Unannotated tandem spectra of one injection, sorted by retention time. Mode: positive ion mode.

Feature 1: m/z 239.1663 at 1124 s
MZ:89.0605 rel_int:100.0
MZ:133.0816 rel_int:48.8
MZ:155.0876 rel_int:48.8
MZ:163.0704 rel_int:48.8
MZ:177.1160 rel_int:48.8
MZ:195.1236 rel_int:48.8
MZ:197.0824 rel_int:48.8
MZ:197.0943 rel_int:75.6

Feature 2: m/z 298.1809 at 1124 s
MZ:149.1301 rel_int:48.8
MZ:149.1439 rel_int:48.8
MZ:248.2460 rel_int:75.6
MZ:248.2527 rel_int:100.0
MZ:256.9585 rel_int:48.8
MZ:266.2522 rel_int:100.0
MZ:266.2614 rel_int:75.6
MZ:267.1013 rel_int:24.4
MZ:280.2054 rel_int:24.4
MZ:281.1262 rel_int:24.4
MZ:281.1570 rel_int:24.4
MZ:281.1925 rel_int:24.4
MZ:282.0413 rel_int:24.4

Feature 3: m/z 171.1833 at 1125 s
MZ:55.0585 rel_int:32.2
MZ:72.0486 rel_int:32.2
MZ:72.0558 rel_int:32.2
MZ:83.0866 rel_int:64.5
MZ:89.0737 rel_int:32.2
MZ:90.1075 rel_int:32.2
MZ:92.0491 rel_int:64.5
MZ:171.1795 rel_int:32.2
MZ:171.1869 rel_int:100.0

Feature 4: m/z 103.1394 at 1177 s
MZ:60.0425 rel_int:39.2
MZ:60.0469 rel_int:100.0
MZ:60.0568 rel_int:39.2
MZ:60.0841 rel_int:39.2
MZ:60.0896 rel_int:39.2
MZ:61.0507 rel_int:60.8
MZ:61.0849 rel_int:60.8
MZ:84.9958 rel_int:39.2

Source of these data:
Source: Homo sapiens
Preparation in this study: Plasma lipid extraction; UPLC (ACQUITY H-Class) coupled to TripleTOF 5600 mass spectrometer.
Study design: Plasma lipidomics of women with cervical intraepithelial neoplasia grades 1 and 2/3, cervical cancer, and healthy controls. The study asks how plasma lipids change along progression from normal to precancer to cancer.
Material: plasma
Clinical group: cervical intraepithelial neoplasia grade 2/3
Data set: Comparable plasma lipid changes in patients with high-grade cervical intraepithelial neoplasia and patients with cervical cancer
Tags: Cervical cancer, Lipid metabolism
Repository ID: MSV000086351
